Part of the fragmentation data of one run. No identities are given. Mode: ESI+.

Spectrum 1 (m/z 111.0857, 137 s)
1) 109.100,30
2) 93.329,46
3) 89.506,100

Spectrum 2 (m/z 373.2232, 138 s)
1) 371.173,54
2) 371.104,52
3) 357.227,63
4) 357.058,48
5) 339.202,57
6) 328.972,75
7) 327.887,48
8) 282.061,100
9) 274.124,42
10) 243.939,49
11) 242.264,39
12) 242.193,48
13) 203.036,73
14) 183.004,69

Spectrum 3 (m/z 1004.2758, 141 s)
1) 944.991,31
2) 944.051,45
3) 943.990,100
4) 887.813,23
5) 881.995,23
6) 873.059,23
7) 869.066,34
8) 865.000,22
9) 835.747,24
10) 824.088,19
11) 782.023,35
12) 745.107,42
13) 677.970,30
14) 666.975,58
15) 661.903,43
16) 628.174,26
17) 606.674,18
18) 496.568,42
19) 485.046,29
20) 464.905,23
21) 439.141,20
22) 437.462,16
23) 414.164,31
24) 407.004,34
25) 307.700,18
26) 297.165,27
27) 239.060,38
28) 158.132,39

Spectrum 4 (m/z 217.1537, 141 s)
1) 215.128,86
2) 214.914,100
3) 199.974,75
4) 181.130,59
5) 181.087,76
6) 174.984,71
7) 170.975,69
8) 140.043,65
9) 128.949,86
10) 115.086,78

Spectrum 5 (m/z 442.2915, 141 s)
1) 439.333,78
2) 427.182,62
3) 426.907,75
4) 424.878,67
5) 403.200,68
6) 400.141,73
7) 399.099,63
8) 380.985,53
9) 380.189,73
10) 368.991,63
11) 356.167,55
12) 355.075,53
13) 337.150,72
14) 336.128,68
15) 329.186,100
16) 325.061,72
17) 306.087,70
18) 249.028,63
19) 244.092,53
20) 242.060,53
21) 228.917,78
22) 194.062,98
23) 180.098,75
24) 166.052,52
25) 149.973,70
26) 130.063,73
27) 120.836,65
28) 98.980,63

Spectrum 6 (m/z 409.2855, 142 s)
1) 401.033,48
2) 387.201,100
3) 384.910,77
4) 355.195,65
5) 345.025,88
6) 321.202,38
7) 311.187,79
8) 310.040,83
9) 308.189,33
10) 299.003,46
11) 298.946,10
12) 283.094,69
13) 281.133,77
14) 274.985,87
15) 239.113,58
16) 222.921,12
17) 222.007,92
18) 221.867,65
19) 210.018,67
20) 170.957,90
21) 161.058,19
22) 112.027,96
23) 110.977,92

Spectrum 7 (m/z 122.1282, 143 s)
1) 118.967,100
2) 107.075,91
3) 102.030,89

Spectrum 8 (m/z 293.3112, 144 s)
1) 293.309,46
2) 291.227,30
3) 291.091,28
4) 275.325,21
5) 274.995,29
6) 274.213,42
7) 273.986,21
8) 273.255,39
9) 273.206,26
10) 273.084,35
11) 256.098,31
12) 252.032,42
13) 250.982,28
14) 243.114,21
15) 242.999,28
16) 214.785,34
17) 209.943,31
18) 199.935,35
19) 169.022,40
20) 160.134,100
21) 145.840,29
22) 142.122,37
23) 140.107,32
24) 139.038,35
25) 130.963,25
26) 123.047,32
27) 115.080,28
28) 103.060,43

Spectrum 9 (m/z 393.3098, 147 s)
1) 391.157,68
2) 369.771,100
3) 369.114,36
4) 365.198,60
5) 359.344,26
6) 358.861,24
7) 337.417,24
8) 336.938,28
9) 334.201,66
10) 331.246,74
11) 329.178,18
12) 315.162,74
13) 312.093,80
14) 311.162,84
15) 304.026,74
16) 300.998,20
17) 280.159,94
18) 278.165,68
19) 244.898,82
20) 233.941,72
21) 209.108,68
22) 193.030,84
23) 149.022,96

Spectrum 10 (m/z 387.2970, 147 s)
1) 371.894,20
2) 371.232,49
3) 370.273,15
4) 353.211,17
5) 352.217,19
6) 326.196,22
7) 325.169,19
8) 267.315,19
9) 260.874,17
10) 232.847,20
11) 225.142,33
12) 214.182,21
13) 207.136,100
14) 189.131,21
15) 181.047,17
16) 174.025,23
17) 170.848,25
18) 165.120,18
19) 153.091,16
20) 142.083,20
21) 135.115,25
22) 119.082,17
23) 115.071,21
24) 114.969,20
25) 100.994,21
26) 96.088,23
27) 95.088,20
28) 85.966,17

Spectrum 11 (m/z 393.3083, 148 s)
1) 391.653,69
2) 376.150,55
3) 374.881,40
4) 373.865,38
5) 373.654,36
6) 370.200,51
7) 367.178,69
8) 362.337,73
9) 359.400,65
10) 343.109,44
11) 329.186,73
12) 310.846,95
13) 291.909,75
14) 265.124,75
15) 237.963,67
16) 237.116,93
17) 230.923,58
18) 213.158,67
19) 209.102,69
20) 182.085,89
21) 178.981,73
22) 166.086,76
23) 151.020,62
24) 149.018,80
25) 131.079,35
26) 131.009,100
27) 128.829,44
28) 113.131,51

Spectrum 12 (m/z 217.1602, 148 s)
1) 215.089,68
2) 215.045,70
3) 208.028,100
4) 200.974,100
5) 200.087,64
6) 195.014,70
7) 177.955,91
8) 177.001,57
9) 171.108,60
10) 159.114,77
11) 151.074,92
12) 146.998,96

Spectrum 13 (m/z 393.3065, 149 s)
1) 379.209,25
2) 371.196,36
3) 370.200,100
4) 365.191,52
5) 347.186,40
6) 341.225,11
7) 327.088,56
8) 325.761,23
9) 321.948,52
10) 317.930,49
11) 307.994,44
12) 307.118,40
13) 300.967,23
14) 295.165,46
15) 285.066,58
16) 283.114,52
17) 236.064,47
18) 233.142,56
19) 223.037,42
20) 203.178,56
21) 184.953,42
22) 182.077,62
23) 169.081,38
24) 167.069,48
25) 151.028,69
26) 149.029,75
27) 107.048,49

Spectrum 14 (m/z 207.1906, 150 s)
1) 205.088,91
2) 203.995,100
3) 192.096,56
4) 189.976,95
5) 170.006,74
6) 162.967,95
7) 161.002,74
8) 151.008,100
9) 136.083,86

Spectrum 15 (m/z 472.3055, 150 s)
1) 470.382,59
2) 470.257,44
3) 470.046,61
4) 469.938,30
5) 469.166,90
6) 452.831,61
7) 451.713,48
8) 451.058,80
9) 432.255,52
10) 427.178,77
11) 388.141,54
12) 365.001,75
13) 341.243,43
14) 337.175,49
15) 330.968,100
16) 329.059,30
17) 321.213,48
18) 316.870,43
19) 301.132,87
20) 298.085,95
21) 277.100,61
22) 269.045,74
23) 259.837,61
24) 258.921,57
25) 249.993,54
26) 230.086,57
27) 225.089,36
28) 176.977,21

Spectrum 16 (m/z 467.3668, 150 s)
1) 452.864,45
2) 438.154,51
3) 430.144,85
4) 428.882,96
5) 422.257,84
6) 417.703,24
7) 412.021,51
8) 405.897,75
9) 394.016,65
10) 378.930,62
11) 371.929,58
12) 352.863,80
13) 336.193,98
14) 303.000,84
15) 290.151,69
16) 288.152,60
17) 283.141,53
18) 272.989,75
19) 259.074,96
20) 252.168,31
21) 241.089,100
22) 209.068,62
23) 109.933,71

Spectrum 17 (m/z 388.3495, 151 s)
1) 386.199,26
2) 386.156,26
3) 375.101,31
4) 374.227,29
5) 371.227,100
6) 344.212,39
7) 344.086,38
8) 337.167,38
9) 322.205,26
10) 307.826,20
11) 303.045,45
12) 289.105,30
13) 284.042,30
14) 279.151,28
15) 269.189,26
16) 264.075,45
17) 248.962,57
18) 246.045,50
19) 207.136,30
20) 201.121,44
21) 189.121,30
22) 186.121,32
23) 177.107,28
24) 171.890,45
25) 149.027,26
26) 125.072,28
27) 104.039,27
28) 95.088,35

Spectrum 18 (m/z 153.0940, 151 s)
1) 129.021,33
2) 125.063,100

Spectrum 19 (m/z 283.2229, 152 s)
1) 281.126,53
2) 281.093,53
3) 267.074,59
4) 265.143,59
5) 253.152,45
6) 251.086,67
7) 247.242,37
8) 247.079,63
9) 237.001,63
10) 235.005,64
11) 230.138,100
12) 222.019,44
13) 209.125,59
14) 208.795,36
15) 204.007,70
16) 191.176,73
17) 181.157,47
18) 163.146,78
19) 159.049,42
20) 125.110,56
21) 111.042,67
22) 105.040,47
23) 84.975,58

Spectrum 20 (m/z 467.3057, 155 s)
1) 465.253,35
2) 458.940,28
3) 432.103,48
4) 431.813,32
5) 430.247,24
6) 416.244,33
7) 408.704,36
8) 407.201,48
9) 391.874,38
10) 372.148,46
11) 361.164,11
12) 361.138,19
13) 361.111,30
14) 355.102,48
15) 353.159,26
16) 351.142,36
17) 275.986,50
18) 267.156,100
19) 255.065,43
20) 240.910,47
21) 231.889,44
22) 144.015,43
23) 102.016,32

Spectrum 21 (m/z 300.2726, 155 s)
1) 298.335,39
2) 298.202,60
3) 293.111,51
4) 285.281,90
5) 283.185,70
6) 281.847,60
7) 281.143,59
8) 274.026,30
9) 269.153,51
10) 263.138,81
11) 260.967,36
12) 258.249,51
13) 257.248,69
14) 255.049,47
15) 250.081,77
16) 240.249,44
17) 230.201,81
18) 228.132,64
19) 225.035,53
20) 215.933,74
21) 209.215,73
22) 200.918,61
23) 199.187,77
24) 193.182,70
25) 193.135,81
26) 145.070,74
27) 102.090,77
28) 99.048,100

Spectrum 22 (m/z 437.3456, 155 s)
1) 434.778,63
2) 434.737,98
3) 417.370,88
4) 410.476,61
5) 393.207,63
6) 386.978,49
7) 371.154,65
8) 352.135,80
9) 351.150,59
10) 346.120,69
11) 346.086,73
12) 339.199,61
13) 325.862,73
14) 268.103,71
15) 253.086,76
16) 238.741,12
17) 213.115,86
18) 176.091,100
19) 157.942,94
20) 156.062,76
21) 120.076,86

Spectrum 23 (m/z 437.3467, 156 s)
1) 435.301,44
2) 435.222,70
3) 435.135,51
4) 433.149,46
5) 422.491,51
6) 417.118,43
7) 401.145,62
8) 391.421,63
9) 391.138,48
10) 382.260,62
11) 378.245,60
12) 363.228,48
13) 359.125,51
14) 355.195,49
15) 346.968,67
16) 307.045,79
17) 270.316,41
18) 267.032,87
19) 250.073,87
20) 238.059,57
21) 236.119,54
22) 219.005,63
23) 201.118,81
24) 189.056,75
25) 181.053,46
26) 148.052,71
27) 136.074,68
28) 110.075,100

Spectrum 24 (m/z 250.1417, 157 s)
1) 242.831,61
2) 239.134,64
3) 226.051,81
4) 211.115,50
5) 209.946,84
6) 206.001,100
7) 203.110,66
8) 203.044,66
9) 193.962,58
10) 188.916,42
11) 184.058,73
12) 174.090,70
13) 158.994,73
14) 153.098,83
15) 142.118,31
16) 133.968,53
17) 130.095,61
18) 122.016,66
19) 119.058,69
20) 113.960,48
21) 88.981,16

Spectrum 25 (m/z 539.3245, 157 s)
1) 528.534,81
2) 519.153,48
3) 510.476,45
4) 500.144,53
5) 498.492,90
6) 484.192,58
7) 483.177,76
8) 481.486,61
9) 453.966,47
10) 452.001,73
11) 427.178,55
12) 410.863,61
13) 385.027,52
14) 382.066,100
15) 363.034,53
16) 338.210,56
17) 335.089,66
18) 335.056,65
19) 328.987,40
20) 321.927,68
21) 292.059,68
22) 265.104,60
23) 262.032,60
24) 253.070,73
25) 221.047,58
26) 187.078,77
27) 166.029,89
28) 98.978,74

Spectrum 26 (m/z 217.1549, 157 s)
1) 214.934,37
2) 174.995,63
3) 172.130,83
4) 170.975,83
5) 144.056,100
6) 133.096,65
7) 129.898,65
8) 120.079,98
9) 91.885,52

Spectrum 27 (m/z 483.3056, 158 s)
1) 481.765,32
2) 481.176,29
3) 480.160,30
4) 450.167,29
5) 424.780,34
6) 421.996,28
7) 392.024,26
8) 389.075,27
9) 386.156,33
10) 364.025,32
11) 361.172,27
12) 354.060,28
13) 342.085,25
14) 315.125,100
15) 315.038,27
16) 302.090,29
17) 286.109,23
18) 273.976,28
19) 269.137,25
20) 259.126,33
21) 254.931,24
22) 235.835,27
23) 231.083,31
24) 221.101,27
25) 156.055,33
26) 137.060,29
27) 97.022,29
28) 96.893,36

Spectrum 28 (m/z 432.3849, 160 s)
1) 429.204,22
2) 419.792,23
3) 416.253,20
4) 415.324,22
5) 415.253,100
6) 413.210,23
7) 397.245,21
8) 397.178,36
9) 395.004,18
10) 379.007,17
11) 368.888,17
12) 359.981,30
13) 357.035,15
14) 352.027,35
15) 348.872,9
16) 347.068,26
17) 346.934,23
18) 344.670,42
19) 343.910,20
20) 320.023,28
21) 302.135,10
22) 299.013,7
23) 290.945,6
24) 261.051,9
25) 211.089,22
26) 134.088,26
27) 129.105,27
28) 121.088,36

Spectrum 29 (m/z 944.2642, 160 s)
1) 905.982,44
2) 865.171,60
3) 857.713,50
4) 856.979,48
5) 850.172,100
6) 847.992,55
7) 832.139,50
8) 813.272,68
9) 789.867,73
10) 766.897,55
11) 674.204,68
12) 645.043,47
13) 643.199,45
14) 613.210,61
15) 578.573,56
16) 570.195,56
17) 561.189,45
18) 559.052,69
19) 552.812,53
20) 539.190,71
21) 499.201,47
22) 494.226,63
23) 435.065,60
24) 423.129,55
25) 321.124,55
26) 293.135,63
27) 240.129,42
28) 172.059,86

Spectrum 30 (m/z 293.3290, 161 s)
1) 291.234,14
2) 291.120,19
3) 277.170,16
4) 274.016,20
5) 273.986,21
6) 273.220,16
7) 273.038,17
8) 272.079,26
9) 257.176,16
10) 253.868,16
11) 250.150,19
12) 239.076,22
13) 234.097,21
14) 233.078,23
15) 222.992,27
16) 220.019,32
17) 217.083,20
18) 207.053,21
19) 207.007,17
20) 203.039,20
21) 199.066,19
22) 193.193,26
23) 161.136,20
24) 160.133,100
25) 143.129,27
26) 140.107,22
27) 133.046,12
28) 102.088,15

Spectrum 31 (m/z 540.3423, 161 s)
1) 538.820,69
2) 538.488,72
3) 510.004,69
4) 507.486,69
5) 501.471,70
6) 500.994,80
7) 495.102,63
8) 489.489,61
9) 474.179,56
10) 467.182,61
11) 459.161,56
12) 454.993,84
13) 448.135,73
14) 445.132,100
15) 425.231,56
16) 375.151,53
17) 352.915,55
18) 348.389,89
19) 348.092,63
20) 344.101,64
21) 309.074,67
22) 292.127,53
23) 285.160,67
24) 207.082,70
25) 195.064,56
26) 195.031,55
27) 193.082,66
28) 153.069,80

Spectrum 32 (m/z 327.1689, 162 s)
1) 325.144,21
2) 325.076,46
3) 310.089,61
4) 309.070,40
5) 309.011,37
6) 301.091,21
7) 286.275,69
8) 285.270,57
9) 283.088,45
10) 282.151,52
11) 269.036,33
12) 267.283,41
13) 265.928,49
14) 242.974,31
15) 240.996,35
16) 234.990,46
17) 228.935,37
18) 216.202,38
19) 203.033,45
20) 181.128,39
21) 175.036,100
22) 171.043,39
23) 157.138,61
24) 147.039,24
25) 146.098,49
26) 137.988,30
27) 127.144,55
28) 95.084,35

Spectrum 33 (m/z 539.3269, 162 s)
1) 536.320,86
2) 498.993,74
3) 498.508,68
4) 465.923,82
5) 464.065,65
6) 460.988,97
7) 460.126,77
8) 441.279,80
9) 431.970,100
10) 429.080,50
11) 381.024,67
12) 359.133,56
13) 353.065,52
14) 326.153,86
15) 325.083,59
16) 313.096,92
17) 301.105,48
18) 277.044,65
19) 257.074,53
20) 254.071,47
21) 237.025,53
22) 211.098,47
23) 201.121,65
24) 199.069,56
25) 197.168,89
26) 191.072,59
27) 181.052,77
28) 158.806,65

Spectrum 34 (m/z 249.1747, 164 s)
1) 247.129,54
2) 233.114,56
3) 231.132,65
4) 231.059,61
5) 230.041,77
6) 229.058,95
7) 218.858,51
8) 217.084,84
9) 204.083,96
10) 197.159,60
11) 191.108,86
12) 186.966,84
13) 142.085,88
14) 141.074,96
15) 139.082,33
16) 131.086,82
17) 130.070,61
18) 128.112,100
19) 128.061,86
20) 124.124,81
21) 116.064,93
22) 98.911,19

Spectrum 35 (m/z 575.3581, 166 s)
1) 548.088,100
2) 544.154,58
3) 524.119,53
4) 522.144,41
5) 503.804,91
6) 501.070,61
7) 459.063,70
8) 457.351,91
9) 445.053,59
10) 425.092,66
11) 417.166,42
12) 398.154,52
13) 347.116,45
14) 335.118,42
15) 333.161,44
16) 313.025,59
17) 301.008,70
18) 297.055,61
19) 287.055,41
20) 282.041,50
21) 279.138,48
22) 257.983,98
23) 247.104,64
24) 244.132,69
25) 229.103,62
26) 213.124,58
27) 201.121,58
28) 164.985,70

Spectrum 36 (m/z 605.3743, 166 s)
1) 603.620,58
2) 603.207,74
3) 602.706,61
4) 602.301,93
5) 602.223,61
6) 601.734,100
7) 534.276,86
8) 510.651,68
9) 479.532,67
10) 471.885,56
11) 467.737,58
12) 419.066,51
13) 360.166,61
14) 349.206,65
15) 332.102,77
16) 323.145,70
17) 314.082,70
18) 309.168,74
19) 297.156,86
20) 263.129,84
21) 256.086,60
22) 244.123,56
23) 217.078,67
24) 211.075,82
25) 203.899,79
26) 202.840,51
27) 163.995,72
28) 124.049,93

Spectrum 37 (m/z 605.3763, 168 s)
1) 603.620,79
2) 603.209,54
3) 602.211,98
4) 563.157,67
5) 547.124,47
6) 546.478,61
7) 542.244,65
8) 530.920,54
9) 530.072,33
10) 515.257,74
11) 500.206,30
12) 461.185,21
13) 461.150,44
14) 441.450,60
15) 438.945,44
16) 423.199,65
17) 423.096,54
18) 393.732,25
19) 391.114,88
20) 380.054,53
21) 307.149,58
22) 269.137,81
23) 259.895,77
24) 229.128,63
25) 219.241,89
26) 211.952,86
27) 209.056,77
28) 190.064,100

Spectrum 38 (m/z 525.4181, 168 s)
1) 505.310,44
2) 495.222,47
3) 483.282,37
4) 483.155,44
5) 482.084,56
6) 476.083,57
7) 455.881,37
8) 450.970,44
9) 381.036,54
10) 379.069,39
11) 366.138,37
12) 353.944,64
13) 345.221,54
14) 344.123,35
15) 343.105,46
16) 313.114,51
17) 293.124,43
18) 238.114,47
19) 237.080,40
20) 221.101,49
21) 220.096,46
22) 219.109,100
23) 209.088,38
24) 201.091,36
25) 182.047,51
26) 181.052,58
27) 151.042,51
28) 129.069,46

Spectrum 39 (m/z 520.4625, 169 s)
1) 505.297,20
2) 504.298,30
3) 503.302,100
4) 503.250,25
5) 483.964,34
6) 480.482,21
7) 451.008,20
8) 427.285,33
9) 425.059,23
10) 397.229,25
11) 367.163,20
12) 353.222,25
13) 351.172,25
14) 323.965,24
15) 320.041,27
16) 309.205,27
17) 299.946,29
18) 283.175,24
19) 237.111,31
20) 219.103,58
21) 201.090,25
22) 189.091,20
23) 188.922,32
24) 177.112,48
25) 166.055,22
26) 165.016,23
27) 153.047,25
28) 123.040,27

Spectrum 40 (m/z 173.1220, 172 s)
1) 152.961,11
2) 137.062,72
3) 127.096,100
4) 125.991,85
5) 119.102,89
6) 119.082,85
7) 106.993,92
8) 85.900,87

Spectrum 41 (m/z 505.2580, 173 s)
1) 499.277,78
2) 498.717,51
3) 491.059,100
4) 484.004,97
5) 472.331,61
6) 450.226,52
7) 444.138,55
8) 430.095,49
9) 403.044,54
10) 401.456,51
11) 378.097,91
12) 371.081,61
13) 334.052,49
14) 328.965,51
15) 316.920,70
16) 293.128,65
17) 281.133,55
18) 244.142,51
19) 239.131,64
20) 213.179,59
21) 195.172,61
22) 195.111,70
23) 190.083,52
24) 181.050,51
25) 177.160,62
26) 147.035,80
27) 145.046,58
28) 94.062,81

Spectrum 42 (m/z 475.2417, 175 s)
1) 473.198,100
2) 449.665,27
3) 447.141,29
4) 400.456,63
5) 386.782,27
6) 386.062,38
7) 385.211,35
8) 365.335,49
9) 314.152,33
10) 313.127,29
11) 313.092,22
12) 310.116,48
13) 304.887,18
14) 304.675,15
15) 303.998,12
16) 303.943,17
17) 298.146,45
18) 280.136,39
19) 276.085,44
20) 249.116,51
21) 240.089,16
22) 214.226,26
23) 211.072,31
24) 208.111,43
25) 202.979,7
26) 185.061,44
27) 181.053,42
28) 164.043,62

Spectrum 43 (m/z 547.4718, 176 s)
1) 536.297,55
2) 529.224,51
3) 527.985,49
4) 518.482,66
5) 510.125,58
6) 509.995,69
7) 508.971,100
8) 495.190,73
9) 480.491,71
10) 459.285,49
11) 454.047,55
12) 440.080,49
13) 402.094,61
14) 382.140,52
15) 374.127,74
16) 359.076,51
17) 355.233,60
18) 322.144,57
19) 293.987,62
20) 283.181,49
21) 283.148,53
22) 235.133,79
23) 229.966,49
24) 229.923,60
25) 221.134,49
26) 205.040,60
27) 155.980,56
28) 134.085,55

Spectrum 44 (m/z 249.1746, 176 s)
1) 247.132,67
2) 247.098,74
3) 233.117,43
4) 232.067,36
5) 222.116,72
6) 203.041,56
7) 174.054,74
8) 162.064,74
9) 161.060,71
10) 155.054,100
11) 143.946,56
12) 138.014,89
13) 129.071,85
14) 116.057,54
15) 97.067,67

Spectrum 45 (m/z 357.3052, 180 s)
1) 355.289,38
2) 340.233,34
3) 339.188,51
4) 331.138,35
5) 321.099,48
6) 315.050,45
7) 291.098,59
8) 289.945,38
9) 285.093,42
10) 270.964,41
11) 267.265,49
12) 252.984,45
13) 250.950,55
14) 250.153,100
15) 247.063,34
16) 240.886,42
17) 216.128,40
18) 209.010,44
19) 205.079,35
20) 202.107,49
21) 197.073,53
22) 173.797,56
23) 168.071,47
24) 163.079,55
25) 160.052,41
26) 137.064,42
27) 99.046,57
28) 94.880,49

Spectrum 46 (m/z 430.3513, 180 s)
1) 420.285,17
2) 415.754,17
3) 414.247,20
4) 384.033,23
5) 383.175,23
6) 383.129,17
7) 372.129,18
8) 354.068,17
9) 343.084,19
10) 335.056,25
11) 308.714,20
12) 291.886,16
13) 263.051,16
14) 255.167,21
15) 236.943,20
16) 219.052,16
17) 217.128,16
18) 216.121,100
19) 199.053,19
20) 197.000,17
21) 184.139,17
22) 176.229,18
23) 163.120,16
24) 123.115,30
25) 120.079,16
26) 115.037,30
27) 107.081,18
28) 99.046,22

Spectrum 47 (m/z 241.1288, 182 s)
1) 239.039,47
2) 226.994,84
3) 219.067,62
4) 218.887,85
5) 207.107,80
6) 205.079,93
7) 199.061,96
8) 197.120,89
9) 197.078,98
10) 189.091,100
11) 183.098,73
12) 181.049,73
13) 179.178,40
14) 159.069,91
15) 122.978,69
16) 104.967,82

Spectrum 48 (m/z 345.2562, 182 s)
1) 328.093,18
2) 327.152,25
3) 327.074,16
4) 306.111,17
5) 295.132,42
6) 289.041,23
7) 268.093,20
8) 268.048,24
9) 263.109,18
10) 241.064,18
11) 221.225,17
12) 214.127,19
13) 210.258,18
14) 191.039,21
15) 182.054,38
16) 181.069,19
17) 181.015,24
18) 172.054,20
19) 164.079,22
20) 163.070,20
21) 145.065,18
22) 137.058,100
23) 133.085,16
24) 133.065,19
25) 131.048,19
26) 129.060,24
27) 122.035,33
28) 93.031,23

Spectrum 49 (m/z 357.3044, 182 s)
1) 355.132,29
2) 355.068,29
3) 341.306,29
4) 340.189,27
5) 321.124,39
6) 319.152,30
7) 319.034,32
8) 317.072,31
9) 314.093,26
10) 310.064,26
11) 308.032,31
12) 290.083,36
13) 250.149,100
14) 249.091,27
15) 242.119,36
16) 227.144,34
17) 221.041,44
18) 216.124,25
19) 202.104,29
20) 165.098,28
21) 161.058,25
22) 159.067,60
23) 151.077,33
24) 145.048,31
25) 143.093,36
26) 115.040,27
27) 102.094,49
28) 99.046,31

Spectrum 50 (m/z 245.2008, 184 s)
1) 243.082,45
2) 242.171,30
3) 227.804,10
4) 227.129,31
5) 225.151,23
6) 221.755,14
7) 213.129,32
8) 207.027,39
9) 191.148,62
10) 189.113,34
11) 187.061,60
12) 179.069,13
13) 176.044,46
14) 171.098,100
15) 151.045,54
16) 137.062,40
17) 134.104,52
18) 133.059,54
19) 126.100,94
20) 125.101,45
21) 120.884,30
22) 101.952,41
23) 97.109,37

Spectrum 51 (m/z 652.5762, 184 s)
1) 637.384,33
2) 636.398,51
3) 635.387,100
4) 615.261,35
5) 579.655,49
6) 571.017,38
7) 556.124,32
8) 528.053,45
9) 510.453,31
10) 482.158,41
11) 404.859,37
12) 395.787,45
13) 379.003,38
14) 354.974,47
15) 339.136,35
16) 334.012,50
17) 327.999,34
18) 285.132,43
19) 281.169,36
20) 267.164,38
21) 265.162,83
22) 251.123,34
23) 229.124,45
24) 226.919,51
25) 226.120,46
26) 181.050,36
27) 151.047,48
28) 149.061,50

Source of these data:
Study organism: Homo sapiens
Instrument: maXis
Dataset: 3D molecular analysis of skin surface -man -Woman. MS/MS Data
